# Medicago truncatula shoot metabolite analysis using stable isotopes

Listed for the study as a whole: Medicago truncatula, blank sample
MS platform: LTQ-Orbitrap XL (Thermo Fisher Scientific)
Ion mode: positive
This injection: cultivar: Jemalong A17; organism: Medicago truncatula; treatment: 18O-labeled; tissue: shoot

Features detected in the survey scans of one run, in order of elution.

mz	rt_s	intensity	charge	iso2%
130.086	308	4.2e5	1	-
151.035	308	3.0e5	1	13
167.013	308	2.8e5	1	-
117.044	308	2.4e5	-	-
113.133	308	2.1e5	1	-
158.003	308	1.7e5	1	-
103.052	308	1.6e5	-	-
102.034	308	1.5e5	-	-
371.316	308	1.1e5	1	-
154.159	308	1.0e5	1	-
125.986	310	4.0e5	1	-
391.285	310	3.6e5	1	-
324.247	310	2.9e5	1	-
110.009	310	1.8e5	1	15
171.149	310	1.6e5	1	-
119.107	310	1.4e5	-	-
115.087	310	1.4e5	-	-
116.071	310	1.3e5	-	-
186.956	310	1.3e5	-	-
163.133	311	3.9e5	1	-
127.123	311	1.9e5	1	28
132.004	311	1.1e5	-	-
130.086	313	4.3e5	1	-
153.111	313	2.2e5	-	-
179.070	313	1.8e5	1	-
114.103	314	6.8e5	-	-
195.088	314	3.5e5	1	-
103.050	314	2.2e5	-	-
185.115	316	1.9e5	-	-
169.095	316	1.2e5	1	-
124.037	318	1.5e5	-	-
226.952	318	1.4e5	-	-
131.123	318	1.3e5	-	-
207.051	318	1.2e5	-	-
373.048	318	1.1e5	-	-
261.251	319	6.7e5	1	-
132.126	319	4.1e5	1	-
305.060	319	2.6e5	-	-
462.862	319	2.5e5	-	-
310.913	319	2.0e5	-	-
